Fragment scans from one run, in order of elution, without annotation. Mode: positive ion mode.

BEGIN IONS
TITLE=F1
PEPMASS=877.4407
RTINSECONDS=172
112.0450 18
115.0977 16
229.1552 19
231.1033 18
255.1489 21
273.1124 16
274.0994 31
284.1233 17
328.1566 16
343.1984 20
352.2007 21
364.1392 16
373.1620 26
379.1417 19
401.1965 57
456.2058 19
457.1568 16
464.2267 19
483.2024 16
493.2130 24
500.2686 18
502.2510 21
510.2120 22
536.2372 20
604.2612 17
636.3121 26
649.3040 16
663.3105 23
688.1945 16
707.3337 23
764.8871 18
800.8716 18
859.4349 19
874.4030 23
875.4008 16
877.4423 100
END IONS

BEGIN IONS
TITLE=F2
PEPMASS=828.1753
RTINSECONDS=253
132.1034 20
151.8865 14
230.1463 14
250.1313 14
256.1723 16
277.1349 15
305.1716 19
385.1494 14
386.2052 16
413.2656 16
416.3101 22
432.3781 15
436.7790 18
439.2212 19
486.2476 28
504.2841 15
555.2960 22
581.7665 14
599.3385 19
620.8459 15
630.3725 14
648.2962 14
655.3456 14
656.2976 14
695.8712 14
696.2907 14
703.8437 15
717.3563 14
762.8212 14
770.3968 15
824.4395 18
825.5023 100
826.3746 20
826.4336 24
826.5079 45
828.1736 37
END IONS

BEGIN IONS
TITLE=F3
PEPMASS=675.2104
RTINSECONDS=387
86.0979 10
87.1042 12
110.0694 11
119.0898 9
143.0806 10
185.1694 10
233.1656 8
269.2395 9
312.0439 10
315.6889 9
316.2012 9
339.2921 20
341.2090 10
350.8528 12
359.1978 8
361.9458 8
416.8575 8
451.3392 11
479.1858 10
495.1696 9
516.2913 9
521.1367 9
542.3273 9
594.1344 11
595.1860 11
614.1732 12
616.1760 100
617.1773 52
618.1781 17
619.2269 10
636.2401 9
641.2541 11
656.1656 34
657.1729 17
658.1897 10
672.1174 9
END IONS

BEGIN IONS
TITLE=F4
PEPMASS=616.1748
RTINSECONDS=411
98.9907 9
126.0548 8
168.0627 8
186.0713 8
274.1250 8
279.0875 9
305.9638 9
332.0547 9
336.2736 7
339.2834 8
339.3134 10
347.1874 6
349.2314 6
362.1237 7
377.9657 6
404.8546 7
425.2564 8
427.2921 6
427.7648 7
433.0850 9
470.1301 7
475.2063 11
475.2360 9
477.2211 6
479.1990 8
496.8610 7
517.1907 8
521.5035 8
524.2718 6
535.2435 7
543.1487 7
545.1400 7
557.1584 41
558.1646 25
614.1776 12
616.1774 100
END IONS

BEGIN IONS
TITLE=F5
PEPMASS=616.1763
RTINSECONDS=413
104.0416 8
125.0925 8
138.0567 25
144.0668 8
145.1066 10
167.9809 7
169.0699 7
184.0783 10
203.0026 7
256.2646 8
277.1085 7
282.2814 7
300.3224 7
339.2826 7
345.0684 7
356.1454 8
397.1441 8
408.9528 7
415.1814 8
416.9674 7
419.2681 8
435.1934 7
465.9414 7
470.2423 10
473.9612 8
475.2100 11
479.2122 8
491.2672 9
498.1381 7
515.7769 7
543.1508 12
555.1714 13
557.1649 41
558.1626 18
614.2081 9
616.1742 100
END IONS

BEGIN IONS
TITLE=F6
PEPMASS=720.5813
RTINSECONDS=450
98.9809 6
104.1106 9
116.9412 8
158.9641 8
183.1006 10
183.8842 8
184.0729 100
184.1040 9
185.0741 13
186.0796 8
202.9828 7
247.0317 7
260.0207 7
265.1333 7
265.2395 8
291.0150 9
307.0289 8
330.1451 9
339.2953 7
346.0477 6
381.9959 7
423.0132 8
432.6800 7
482.9053 8
504.7665 7
537.4998 7
569.0493 8
574.1108 7
577.5029 8
577.5669 6
577.6218 6
578.5167 14
581.8386 6
598.4796 8
695.3837 7
720.5775 9
END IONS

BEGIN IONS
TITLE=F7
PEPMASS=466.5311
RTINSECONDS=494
107.0847 7
135.0016 13
147.0165 10
214.2656 19
215.0403 20
228.9233 13
230.0315 10
246.9440 12
255.2312 13
285.0132 11
310.3046 8
325.3404 11
345.1974 13
355.1554 9
378.3212 5
451.1577 8
466.5345 100
END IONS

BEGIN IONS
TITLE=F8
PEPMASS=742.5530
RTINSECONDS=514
80.9518 5
99.0798 5
111.1253 5
124.9981 5
146.9811 10
162.9640 5
173.1028 5
184.0738 100
185.0806 10
185.1020 5
194.9997 6
217.1944 4
233.0809 5
270.2814 5
280.2745 6
282.2767 5
302.8322 5
325.2136 4
364.2911 4
384.1242 7
508.3638 4
537.4952 5
540.4732 5
551.5084 7
559.4637 6
573.4919 4
598.5770 5
601.5179 4
603.5302 9
604.5370 5
605.5540 5
666.5050 4
683.4544 9
683.5037 8
685.4648 4
742.5572 7
END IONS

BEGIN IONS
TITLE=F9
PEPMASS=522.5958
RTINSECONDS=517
142.0316 10
153.0131 11
155.0064 10
161.0940 9
162.9969 7
184.0768 13
201.0755 7
208.8560 12
270.3139 17
319.1955 10
322.8748 6
323.8650 8
337.1017 5
340.7651 6
349.2054 7
361.9574 7
372.2906 7
376.3212 11
379.2848 9
381.3317 6
391.2829 8
428.1515 8
447.2817 8
465.2894 7
480.2267 9
502.3976 7
503.3738 8
503.5165 10
505.1594 8
518.2357 8
519.2499 8
520.2515 8
520.3784 7
520.8047 11
522.5967 100
END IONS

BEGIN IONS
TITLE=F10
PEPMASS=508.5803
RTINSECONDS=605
85.1011 4
132.0706 4
132.9871 3
133.0846 3
135.0086 3
149.1064 4
178.7821 3
184.8907 5
230.1371 4
242.8626 3
254.2731 4
256.2669 3
256.3059 3
264.1171 4
268.2996 4
270.3106 7
283.2608 4
285.2717 4
286.3001 4
296.8975 3
299.3034 3
303.0534 4
309.1292 4
313.0104 3
321.1090 3
326.3416 3
328.3521 4
366.1295 3
371.1676 4
380.4238 3
441.2940 4
442.3052 5
446.3656 4
451.6858 3
466.9803 4
508.5776 100
END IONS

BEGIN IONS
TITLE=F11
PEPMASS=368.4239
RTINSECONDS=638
83.0486 15
90.9755 16
116.1063 6
120.0766 11
127.1102 10
128.0780 6
137.9391 16
162.9966 12
184.8906 6
186.8881 7
213.1146 23
225.1282 10
230.1338 13
235.9572 13
239.0883 9
246.1540 8
249.1447 11
257.9982 12
282.3072 10
284.2985 7
306.3146 7
324.3297 12
325.3579 8
348.2322 11
354.1405 9
366.1898 7
368.4201 100
END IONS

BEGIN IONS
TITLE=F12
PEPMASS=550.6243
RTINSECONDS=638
90.9784 9
102.0699 13
104.0130 10
107.0887 17
132.9881 10
135.0061 13
155.1720 11
155.9679 10
170.9644 13
185.9924 13
190.0154 10
216.9215 11
217.9152 10
233.0349 13
239.1374 15
242.8498 10
256.2673 13
259.9624 12
289.8288 11
296.2568 11
298.3202 11
303.9430 13
305.9494 17
326.9049 12
332.1049 11
339.1957 10
381.2418 12
386.0934 14
408.1806 14
441.2265 10
452.7842 11
485.2442 10
489.8486 10
508.5450 11
547.3879 10
550.6264 100
END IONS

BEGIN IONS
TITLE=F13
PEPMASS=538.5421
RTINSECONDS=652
87.9747 11
99.0758 13
157.1172 11
171.9955 11
176.0654 10
190.0219 10
191.0145 12
200.9528 12
206.8956 10
216.9218 23
234.0299 20
253.2587 11
254.2668 12
256.0641 12
256.2677 12
281.2920 18
282.2789 34
282.9062 14
284.2834 11
284.3425 20
284.8791 12
292.9783 10
299.3041 33
300.0364 10
300.3091 18
305.9325 12
313.1371 10
314.0136 10
330.8532 11
332.0076 10
334.9990 10
418.9994 11
428.3983 11
480.4967 10
493.5521 10
536.5750 100
END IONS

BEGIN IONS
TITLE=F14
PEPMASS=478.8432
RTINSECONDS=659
90.9784 100
105.0049 49
106.9531 65
125.0880 65
130.1337 62
131.0901 62
134.9971 63
159.0392 64
160.0411 87
161.0965 94
176.0685 100
176.9713 78
185.1722 51
215.7786 69
216.9336 67
218.2561 86
226.9427 60
231.9592 100
235.9698 55
242.8503 54
256.2602 92
282.2747 78
284.2922 72
284.8154 44
294.0954 63
295.0508 56
310.3047 50
319.8528 68
337.1054 81
377.9349 56
390.8191 71
427.7937 88
431.1058 68
454.1693 47
461.4852 50
470.5225 58
END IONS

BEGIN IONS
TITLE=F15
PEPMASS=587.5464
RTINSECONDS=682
90.9795 12
118.9706 10
149.0216 11
160.0386 13
162.9966 11
168.0402 13
175.0303 10
190.0199 12
200.9487 10
216.9185 25
219.1498 10
226.9496 14
229.1552 10
231.0942 13
233.0208 24
233.9131 10
244.8401 13
244.9863 13
252.9246 13
254.0640 13
296.0077 11
300.7980 10
309.3286 16
310.3188 10
330.0439 10
365.1071 10
385.9105 13
397.9170 10
409.0011 11
411.8887 11
417.0892 11
420.9468 10
453.8855 10
519.2726 10
583.8397 14
587.5474 100
END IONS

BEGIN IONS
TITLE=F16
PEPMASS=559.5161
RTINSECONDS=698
87.0896 17
90.9758 29
105.0030 12
147.0119 14
158.9648 28
162.0506 25
162.9983 16
176.0669 10
186.0987 10
190.0175 12
201.0755 10
206.8931 19
216.9206 11
217.0891 12
217.9246 13
224.0683 14
226.9524 24
260.9000 12
261.0124 11
269.0542 9
298.9773 11
317.8654 12
322.0863 11
329.0482 9
337.1095 9
361.1792 10
382.8476 15
395.2453 14
403.0652 11
420.0342 10
434.9825 13
457.9354 12
537.2560 11
556.5762 14
557.6554 13
559.5140 100
END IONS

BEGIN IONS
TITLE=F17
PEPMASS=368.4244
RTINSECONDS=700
80.9518 19
104.0092 12
121.0635 11
135.0018 15
176.0629 11
177.1063 15
184.8868 12
190.9212 7
191.1300 12
198.8577 15
213.1151 13
225.1019 11
266.1436 10
266.1728 18
285.1444 7
289.1293 12
294.3173 10
306.1866 9
324.3244 27
338.1612 14
366.1602 10
366.2058 10
368.4221 100
END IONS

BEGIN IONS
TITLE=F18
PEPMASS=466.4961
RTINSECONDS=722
80.9499 15
87.9728 13
90.9756 11
104.0071 9
105.0110 20
132.9859 12
133.0868 16
134.0202 13
135.0040 12
154.0574 16
163.0019 13
176.0627 12
177.0082 16
180.0094 12
182.9659 10
191.0171 11
214.2394 15
215.9566 12
217.9477 11
218.0797 10
221.1789 13
227.9589 10
233.0291 11
240.2641 10
242.2511 14
244.2523 13
256.2612 19
270.9678 10
273.3092 10
275.1692 13
287.1743 12
313.7000 12
341.2715 10
439.2208 11
464.5004 11
466.4970 100
END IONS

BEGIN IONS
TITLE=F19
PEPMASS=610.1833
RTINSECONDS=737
80.9501 11
147.0658 8
149.0457 20
158.9632 8
162.9997 7
167.0555 32
168.0586 15
207.0343 7
221.0837 18
225.0437 14
239.0937 36
240.0955 10
242.0961 7
267.9999 9
281.0485 11
282.0465 10
285.0087 57
286.0103 12
287.0089 8
299.0618 49
300.0622 24
301.0593 10
344.9735 7
345.9742 12
355.0693 100
356.0682 27
357.0636 22
359.0630 7
375.0789 7
398.8738 7
400.9904 7
401.9791 8
415.0332 15
418.9940 20
419.9902 7
490.0422 8
END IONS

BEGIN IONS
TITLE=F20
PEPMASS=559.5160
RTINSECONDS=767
146.9520 14
150.9965 15
155.9711 12
158.9644 25
161.0163 11
162.0469 13
168.1154 11
176.0211 16
177.1147 16
180.9234 11
195.1057 17
204.9309 11
216.0977 11
216.9246 46
217.9221 16
223.0908 11
226.9519 29
227.0363 15
233.0148 13
242.8479 13
265.0784 15
268.3085 14
271.8990 17
273.2051 15
295.8923 15
296.8882 15
298.9722 12
309.0394 11
327.1297 14
331.9508 11
336.0962 14
347.8890 14
390.2271 14
490.2867 17
514.9842 11
559.5180 100
END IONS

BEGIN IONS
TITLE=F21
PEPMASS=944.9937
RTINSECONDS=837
108.0393 74
152.0016 78
267.0976 49
284.1011 41
386.8364 65
593.7761 62
637.0128 42
643.6830 73
654.7349 49
658.6829 80
660.7507 54
678.6735 46
692.5764 59
694.7491 35
695.7136 43
697.6392 43
701.7828 36
722.7382 42
723.4759 38
727.6740 41
736.6945 58
753.6849 37
763.8588 47
775.7280 42
782.7643 49
783.6934 41
798.5775 43
815.5873 80
816.5243 38
823.8057 44
833.5740 70
849.1655 56
856.9339 38
861.7940 42
870.6813 59
944.9932 100
END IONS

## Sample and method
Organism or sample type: Homo sapiens
Mass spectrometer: maXis
Method: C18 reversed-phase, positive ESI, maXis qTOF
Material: sputum
Study: Cross Sectional CF Sputum Samples
